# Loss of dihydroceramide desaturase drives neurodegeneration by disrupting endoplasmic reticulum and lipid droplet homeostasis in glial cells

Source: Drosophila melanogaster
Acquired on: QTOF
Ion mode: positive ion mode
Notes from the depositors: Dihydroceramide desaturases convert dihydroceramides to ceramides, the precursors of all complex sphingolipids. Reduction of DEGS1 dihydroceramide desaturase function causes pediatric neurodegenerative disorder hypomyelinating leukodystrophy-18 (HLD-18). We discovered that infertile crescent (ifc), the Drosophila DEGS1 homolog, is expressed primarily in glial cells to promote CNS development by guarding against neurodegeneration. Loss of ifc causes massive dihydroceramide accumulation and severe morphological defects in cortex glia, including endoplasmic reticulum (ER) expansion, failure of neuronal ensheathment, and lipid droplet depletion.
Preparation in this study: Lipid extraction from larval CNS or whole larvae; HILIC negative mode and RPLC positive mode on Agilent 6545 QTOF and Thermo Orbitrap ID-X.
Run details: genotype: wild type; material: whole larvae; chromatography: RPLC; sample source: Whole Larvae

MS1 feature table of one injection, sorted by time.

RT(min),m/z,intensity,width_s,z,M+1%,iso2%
13.56,727.499,1.6e3,7,-,-,-
13.57,922.433,2.0e3,8,1,51,-
13.58,760.560,9.0e3,6,1,47,14
13.58,792.476,5.4e3,7,1,50,-
13.58,809.468,3.2e3,6,1,51,-
13.58,724.990,2.7e3,5,-,-,-
13.58,860.463,3.3e3,6,1,55,-
13.58,782.448,2.1e3,6,-,-,-
13.59,900.452,2.9e3,7,-,-,-
13.61,138.092,2.6e3,127,-,-,-
13.64,104.135,8.9e3,475,-,-,-
13.64,123.088,1.4e3,6,-,-,-
13.65,304.300,2.0e3,82,-,-,-
13.66,457.272,2.3e3,54,-,-,-
13.66,754.463,1.9e3,6,-,-,-
13.67,732.481,6.9e3,6,1,46,-
13.70,123.090,1.6e3,35,-,-,-
13.72,710.496,5.1e3,6,1,34,105
13.72,715.451,3.3e3,6,1,44,-
13.72,442.302,1.9e3,77,-,-,-
13.72,693.470,1.5e3,5,1,54,-
13.72,737.433,1.4e3,6,-,-,-
13.72,803.466,1.3e3,6,1,60,-
13.76,493.349,2.0e3,28,-,-,-
13.77,332.331,2.9e3,167,-,-,-
13.78,660.460,6.9e3,10,1,40,-
13.78,682.442,1.7e3,8,1,45,-
13.79,493.422,1.6e3,6,1,44,-
13.80,656.426,6.7e3,7,1,40,-
13.81,678.408,2.2e3,7,1,47,-
13.82,713.492,2.2e3,13,-,-,-
13.82,490.338,1.6e3,51,-,-,-
13.82,736.492,1.4e3,6,1,61,-
13.82,596.414,1.6e3,7,-,-,-
13.82,463.362,1.3e3,5,-,-,-
13.84,871.469,2.6e3,6,-,-,-
13.84,488.394,2.4e3,24,1,36,-
13.84,1031.462,1.6e3,7,-,-,-
13.85,519.345,7.0e3,8,-,-,-
13.85,877.481,6.7e3,7,1,56,19
13.85,595.411,4.4e3,6,-,-,-
13.85,1053.443,1.9e3,7,1,54,-
13.85,674.549,1.6e3,4,-,-,-
13.86,498.416,4.4e3,7,1,33,-
13.86,766.536,4.0e3,7,-,-,-
13.86,934.637,1.9e3,6,1,56,-
13.86,1075.424,1.5e3,7,1,54,-
13.86,945.468,1.4e3,7,-,-,-
13.86,283.227,1.4e3,5,-,-,-
13.87,93.037,1.6e3,9,-,-,-
13.87,149.024,1.9e3,20,-,-,-
13.87,521.443,1.4e3,24,-,-,-
13.88,767.540,2.1e3,7,1,40,-
13.88,142.159,1.6e3,54,-,-,-
13.92,786.576,5.7e3,9,1,46,17
13.92,886.479,1.7e3,14,1,55,-
13.92,766.478,6.8e3,11,1,47,20
13.92,720.489,2.1e3,6,-,-,-
13.93,835.483,1.8e3,5,1,59,-
13.93,654.466,1.4e3,7,-,-,-
13.94,741.468,7.0e3,7,1,47,16
13.94,763.449,2.7e3,7,1,50,-
13.94,818.491,2.5e3,9,1,55,23
13.94,926.468,1.6e3,8,1,49,-
13.95,719.486,3.9e3,7,-,-,-
13.95,820.606,1.6e3,4,1,47,-
13.96,653.462,3.0e3,7,-,-,-
13.99,186.222,2.0e3,62,-,-,-
14.00,802.459,1.7e3,6,-,-,-
14.01,780.478,3.1e3,6,1,49,-
14.02,642.210,1.7e3,5,-,-,-
14.02,123.091,1.5e3,10,-,-,-
14.03,682.442,2.8e3,6,1,52,-
14.05,952.482,1.9e3,7,1,48,-
14.06,792.494,7.1e3,6,1,54,23
14.06,861.497,2.2e3,6,1,49,-
14.06,912.494,1.9e3,7,1,55,-
14.06,834.478,1.7e3,4,-,-,-
14.06,812.591,3.8e3,7,1,60,19
14.06,844.508,3.7e3,7,1,52,18
14.06,255.196,1.4e3,6,-,-,-
14.07,801.552,3.7e3,5,1,49,-
14.08,822.482,3.8e3,6,1,71,27
14.09,738.505,7.0e3,8,1,41,-
14.09,498.415,4.4e3,7,1,35,-
14.09,828.564,1.5e3,6,1,58,-
14.11,856.502,3.2e3,6,1,30,-
14.14,612.163,3.6e3,6,1,58,39
14.14,462.431,1.4e3,10,-,-,-
14.15,502.422,1.9e3,11,-,-,-
14.15,712.490,1.7e3,7,-,-,-
14.18,648.460,2.4e3,8,-,-,-
14.21,317.241,3.5e3,50,-,-,-
14.23,111.091,2.2e3,123,-,-,-
14.25,153.139,3.3e3,143,-,-,-
14.26,123.090,1.7e3,22,-,-,-
14.26,767.483,8.9e3,6,1,60,22
14.26,745.501,5.4e3,6,1,53,18
14.26,88.087,3.1e3,243,-,-,-
14.26,730.439,1.7e3,12,-,-,-
14.27,708.459,3.9e3,12,1,36,-
14.27,789.465,3.3e3,6,1,48,-
14.27,716.463,2.8e3,7,1,39,-
14.27,846.622,1.8e3,6,1,66,-
14.27,59.060,1.5e3,13,-,-,-
14.28,507.345,1.6e3,7,-,-,-
14.29,491.371,2.5e3,8,-,-,-
14.29,736.558,1.9e3,6,-,-,-
14.30,512.504,1.9e3,15,1,42,-
14.31,903.496,4.5e3,7,1,42,16
14.31,360.363,1.4e3,25,-,-,-
14.31,971.483,1.5e3,5,-,-,-
14.32,525.434,2.0e3,7,-,-,-
14.34,545.361,8.0e3,7,1,47,16
14.35,503.371,8.8e3,7,1,34,-
14.35,524.431,4.3e3,7,-,-,-
14.35,692.507,3.2e3,7,-,-,-
14.36,139.123,3.2e3,202,-,-,-
14.36,85.051,2.8e3,35,-,-,-
14.36,363.231,1.5e3,29,-,-,-
14.36,498.415,2.2e3,6,1,29,-
14.36,118.123,2.1e3,184,-,-,-
14.36,652.515,1.6e3,5,1,44,-
14.37,131.112,3.4e3,74,-,-,-
14.37,113.081,2.6e3,57,-,-,-
14.37,693.511,1.5e3,7,-,-,-
14.39,797.941,3.6e3,7,2,82,-
14.40,517.387,1.4e3,6,-,-,-
14.41,870.522,1.9e3,7,-,-,-
14.42,818.509,4.9e3,6,1,49,-
14.42,495.345,2.7e3,4,1,38,-
14.42,838.607,1.7e3,7,1,70,-
14.43,479.371,9.2e3,4,1,34,-
14.43,930.467,1.9e3,4,-,-,-
14.44,764.521,5.1e3,4,1,49,15
14.44,765.023,2.0e3,3,2,129,-
14.45,834.627,2.4e3,11,1,29,-
14.45,806.493,2.4e3,14,1,53,-
14.45,828.471,1.3e3,9,-,-,-
14.46,371.739,1.7e3,8,-,-,-
14.47,474.416,4.9e3,6,1,34,-
14.47,796.498,3.2e3,10,-,-,-
14.47,439.379,2.7e3,5,-,-,-
14.47,772.500,2.6e3,11,-,-,-
14.47,824.472,2.6e3,10,-,-,-
14.47,257.211,2.1e3,7,-,-,-
14.47,1146.250,1.9e3,8,-,-,-
14.47,1107.243,1.8e3,7,2,113,-
14.47,783.496,1.3e3,8,2,99,-
14.48,1080.269,3.5e3,7,-,-,-
14.48,1416.007,3.2e3,5,1,101,-
14.48,846.454,2.5e3,12,-,-,-
14.48,734.995,2.1e3,8,-,-,-
14.48,749.503,2.0e3,7,2,75,-
14.48,1120.750,1.8e3,7,-,-,-
14.49,734.477,8.3e3,8,1,47,-
14.49,1067.271,4.9e3,6,-,-,-
14.49,1101.260,3.4e3,6,2,125,-
14.49,1113.260,2.7e3,7,-,-,-
14.49,825.476,2.6e3,9,1,47,-
14.49,1434.503,2.3e3,6,2,110,-
14.49,1437.990,2.3e3,6,1,114,64
14.49,1102.762,2.2e3,7,-,-,-
14.49,789.478,1.7e3,11,-,-,-
14.49,1109.248,1.6e3,6,1,101,-
14.49,1446.999,1.5e3,6,-,-,-
14.49,1080.772,1.4e3,6,-,-,-
14.50,184.073,6.4e3,7,-,-,-
14.50,723.497,3.0e3,6,2,82,-
14.50,1445.497,1.8e3,6,2,139,-
14.50,1147.253,1.7e3,8,-,-,-
14.50,1473.009,1.6e3,5,1,58,-
14.50,773.500,1.5e3,9,-,-,-
14.50,1086.250,1.5e3,7,2,125,-
14.50,1464.513,1.5e3,6,-,-,-
14.50,1166.245,1.4e3,7,2,110,-
14.50,1419.023,5.4e3,6,2,173,-
14.50,717.018,2.9e3,7,-,-,-
14.50,1435.506,1.9e3,5,-,-,-
14.50,1459.502,1.6e3,6,2,114,-
14.50,1498.007,1.6e3,7,2,96,-
14.50,1093.739,1.6e3,6,-,-,-
14.50,1075.256,1.4e3,6,2,128,-
14.50,1113.759,1.3e3,7,-,-,-
14.51,1067.772,6.4e3,6,2,83,-
14.51,674.476,2.6e3,9,-,-,-
14.51,1121.254,2.3e3,7,1,39,-
14.51,749.560,1.3e3,11,-,-,-
14.52,902.468,8.1e3,10,1,42,16
14.52,573.488,3.8e3,6,1,51,-
14.52,1112.256,3.3e3,6,2,115,-
14.52,763.531,3.0e3,3,-,-,-
14.52,757.488,1.8e3,8,2,87,-
14.52,1109.749,1.7e3,6,-,-,-
14.52,1177.236,1.7e3,6,2,103,-
14.52,1121.754,1.4e3,8,-,-,-
14.52,840.483,1.4e3,11,-,-,-
14.53,1146.751,2.0e3,8,-,-,-
14.53,825.978,1.7e3,9,-,-,-
14.53,767.483,1.7e3,9,-,-,-
14.54,924.449,4.5e3,11,-,-,-
14.54,1108.745,1.3e3,8,-,-,-
14.55,764.578,3.0e3,13,1,26,-
14.55,788.474,2.9e3,10,-,-,-
14.55,784.465,8.1e3,7,1,47,41
14.55,748.559,2.5e3,11,-,-,-
14.55,525.434,2.4e3,7,1,38,-
14.55,908.469,1.9e3,11,1,63,-
14.55,930.465,1.8e3,6,1,64,-
14.55,836.469,1.4e3,10,2,97,-
14.56,862.479,8.1e3,12,1,48,16
14.56,833.624,4.5e3,12,-,-,-
14.56,925.452,2.2e3,12,1,45,-
14.56,946.433,1.9e3,13,1,49,-
14.56,847.458,1.5e3,10,-,-,-
14.56,856.462,1.3e3,12,1,75,-
14.57,827.456,2.2e3,6,1,47,-
14.57,283.227,1.7e3,7,-,-,-
14.57,878.454,1.4e3,14,1,80,-
14.58,524.431,7.3e3,6,-,-,-
14.58,788.543,6.1e3,6,1,47,17
14.58,599.503,3.0e3,6,1,41,-
14.59,914.493,3.0e3,6,1,37,-
14.59,85.910,1.7e3,9,-,-,-
14.59,110.009,1.3e3,9,-,-,-
14.60,793.499,2.2e3,8,-,-,-
14.60,85.051,2.0e3,5,-,-,-
14.60,803.243,1.9e3,4,1,58,55
14.60,198.953,1.8e3,5,-,-,-
14.60,545.360,6.8e3,5,1,41,12
14.60,113.082,1.8e3,5,-,-,-
14.60,520.436,1.5e3,6,1,53,-
14.61,441.298,2.4e3,5,1,35,-
14.61,241.222,1.4e3,5,-,-,-
14.61,225.209,1.4e3,5,-,-,-
14.62,239.225,3.5e3,5,-,-,-
14.62,517.386,3.3e3,4,1,38,-
14.62,146.165,2.6e3,5,-,-,-
14.62,220.935,2.4e3,6,-,-,-
14.62,160.180,2.0e3,5,-,-,-
14.62,425.214,1.9e3,5,-,-,-
14.62,451.412,1.4e3,3,-,-,-
14.63,533.360,2.1e3,4,-,-,-
14.63,317.242,1.9e3,6,-,-,-
14.63,123.091,1.5e3,9,-,-,-
14.63,242.918,1.5e3,5,-,-,-
14.63,93.037,1.4e3,7,-,-,-
14.64,568.458,1.5e3,4,-,-,-
14.64,167.154,1.4e3,7,-,-,-
14.65,655.478,4.9e3,5,1,36,-
14.65,837.496,9.2e3,3,1,51,19
14.65,888.494,7.3e3,3,1,43,15
14.65,739.512,6.7e3,3,2,81,-
14.65,940.508,2.4e3,3,1,48,-
14.65,836.480,2.2e3,4,-,-,-
14.65,756.544,2.1e3,25,-,-,-
14.65,729.023,2.1e3,3,-,-,-
14.65,853.471,1.9e3,3,-,-,-
14.65,956.481,1.3e3,2,-,-,-
14.66,810.480,8.1e3,3,-,-,-
14.66,771.501,3.9e3,16,-,-,-
14.66,1456.033,2.7e3,4,1,101,68
14.66,860.643,2.2e3,18,-,-,-
14.66,761.009,1.7e3,3,-,-,-
14.66,934.485,1.5e3,3,1,59,-
14.66,873.475,1.4e3,2,-,-,-
14.66,882.476,1.3e3,3,1,70,-
14.67,1104.278,3.1e3,4,2,157,-
14.67,951.467,1.7e3,4,-,-,-
14.67,851.993,1.5e3,2,-,-,-
14.68,1151.781,3.4e3,13,2,76,-
14.68,1458.547,1.8e3,5,2,123,-
14.68,775.519,1.5e3,3,-,-,-
14.68,1147.766,1.5e3,3,-,-,-
14.68,1186.273,1.5e3,3,-,-,-
14.69,1434.052,6.1e3,6,1,89,42
14.69,788.544,4.4e3,4,1,54,-
14.69,798.513,2.5e3,16,1,68,-
14.69,1146.266,1.8e3,13,-,-,-
14.69,1511.532,1.7e3,12,2,111,-
14.69,1550.034,1.6e3,13,-,-,-
14.69,1216.257,1.5e3,2,1,113,-
14.69,1142.285,1.5e3,2,-,-,-
14.70,1140.783,5.7e3,12,2,77,-
14.70,1516.545,2.3e3,12,-,-,-
14.70,636.460,7.8e3,7,1,40,-
14.70,1107.796,4.4e3,11,-,-,-
14.70,1119.293,4.1e3,13,-,-,-
14.70,750.014,3.7e3,12,-,-,-
14.70,1148.772,2.3e3,13,-,-,-
14.70,384.747,2.0e3,14,-,-,-
14.70,1480.046,1.8e3,9,-,-,-
14.70,1513.536,1.8e3,11,2,98,-
14.70,1525.039,1.4e3,12,-,-,-
14.71,1107.295,7.9e3,10,-,-,-
14.71,1491.036,1.4e3,10,-,-,-
14.71,1499.027,1.3e3,14,-,-,-
14.72,1106.292,6.8e3,11,2,126,-
14.72,743.033,3.4e3,13,-,-,-
14.72,1206.268,1.5e3,13,-,-,-
14.73,749.513,4.0e3,12,1,57,-
14.73,1114.278,2.4e3,11,2,115,-
14.73,1517.046,1.8e3,11,-,-,-
14.73,1479.543,1.8e3,5,-,-,-
14.74,1141.786,2.6e3,13,-,-,-
14.74,98.984,1.6e3,5,-,-,-
14.74,1513.032,1.5e3,13,-,-,-
14.75,1483.555,9.0e3,11,1,24,-
14.75,1522.036,2.0e3,7,2,103,-
14.75,1551.037,1.9e3,13,-,-,-
14.75,1108.297,1.8e3,11,-,-,-
14.75,1539.044,1.6e3,4,1,114,-
14.75,1533.032,1.8e3,5,-,-,-
14.76,831.499,6.0e3,7,1,49,-
14.76,1168.266,1.7e3,7,-,-,-
14.76,125.000,1.7e3,13,-,-,-
14.76,1533.532,1.6e3,6,-,-,-
14.77,716.523,6.0e3,7,1,48,-
14.77,1512.533,1.4e3,13,-,-,-
14.78,1140.283,3.3e3,13,-,-,-
14.78,1146.768,2.2e3,14,-,-,-
14.78,1142.286,1.5e3,7,-,-,-
14.78,1227.795,1.4e3,7,-,-,-
14.78,1125.273,1.4e3,14,2,151,-
14.79,1159.772,1.9e3,8,2,95,-
14.79,366.373,1.8e3,14,-,-,-
14.79,928.483,6.4e3,16,1,53,-
14.79,1205.767,1.8e3,12,-,-,-
14.79,1525.542,1.3e3,6,-,-,-
14.80,950.465,3.6e3,9,-,-,-
14.80,1151.279,3.1e3,13,-,-,-
14.80,714.505,2.1e3,7,-,-,-
14.80,1147.769,1.8e3,6,2,102,-
14.80,1149.275,1.7e3,13,-,-,-
14.80,775.518,1.6e3,8,2,106,-
14.81,755.530,9.4e3,17,-,-,-
14.81,1185.772,2.0e3,14,1,54,-
14.81,1468.035,1.4e3,5,-,-,-
14.82,760.496,3.8e3,7,1,51,-
14.82,814.490,2.8e3,16,1,55,-
14.82,774.574,2.2e3,18,-,-,-
14.82,1119.794,1.5e3,13,-,-,-
14.82,1498.025,1.4e3,13,-,-,-
14.83,465.394,7.0e3,6,1,34,-
14.83,850.487,2.2e3,16,-,-,-
14.83,1147.268,2.2e3,15,-,-,-
14.83,783.505,1.7e3,13,2,97,-
14.83,1216.257,1.4e3,7,2,141,-
14.84,257.211,4.9e3,7,1,27,-
14.84,283.227,3.8e3,7,-,-,-
14.84,1185.273,1.8e3,7,1,79,-
14.84,956.482,1.3e3,8,-,-,-
14.84,872.471,2.1e3,17,-,-,-
14.84,951.468,2.0e3,8,-,-,-
14.84,483.404,1.8e3,7,-,-,-
14.84,1469.041,1.7e3,7,1,93,-
14.84,761.009,1.4e3,8,-,-,-
14.84,882.478,1.4e3,8,1,60,-
14.85,822.513,3.0e3,10,-,-,-
14.85,851.492,2.4e3,15,-,-,-
14.85,836.481,2.1e3,8,-,-,-
14.85,939.453,1.5e3,8,-,-,-
14.86,837.498,7.7e3,11,1,49,16
14.86,810.480,6.5e3,7,1,51,48
14.86,1104.278,2.2e3,7,2,145,-
14.86,118.123,2.0e3,14,-,-,-
14.86,764.521,1.6e3,8,-,-,-
14.86,866.498,1.4e3,8,-,-,-
14.87,888.494,6.0e3,11,1,51,-
14.87,1458.547,1.5e3,4,2,112,-
14.88,859.639,4.1e3,19,-,-,-
14.88,853.474,2.0e3,10,-,-,-
14.88,201.103,1.5e3,11,-,-,-
14.88,934.485,1.4e3,8,1,61,-
14.89,521.361,3.2e3,7,1,33,-
14.89,1226.808,2.0e3,6,1,93,36
14.89,729.022,1.5e3,6,-,-,-
14.89,1456.034,1.5e3,6,1,104,73
14.89,740.015,3.6e3,5,1,21,-
14.89,504.439,3.0e3,5,-,-,-
14.89,512.430,2.4e3,10,-,-,-
14.89,1448.518,1.7e3,4,2,97,-
14.89,186.222,1.6e3,13,-,-,-
14.90,1392.004,3.7e3,5,1,81,39
14.90,517.386,2.2e3,6,-,-,-
14.90,97.075,1.8e3,13,-,-,-
14.90,873.481,1.8e3,11,-,-,-
14.90,142.159,1.3e3,5,-,-,-
14.91,940.510,3.0e3,6,-,-,-
14.91,1435.976,2.1e3,5,1,77,-
14.91,794.493,2.1e3,4,-,-,-
14.91,155.129,1.4e3,11,-,-,-
14.92,735.502,5.1e3,7,1,28,-
14.92,1413.987,3.6e3,6,1,79,36
14.92,482.457,3.2e3,6,1,36,-
14.92,139.123,2.1e3,10,-,-,-
14.92,131.162,1.8e3,13,-,-,-
14.92,464.446,1.8e3,5,-,-,-
14.92,936.653,1.5e3,12,1,58,-
14.92,239.225,1.4e3,7,-,-,-
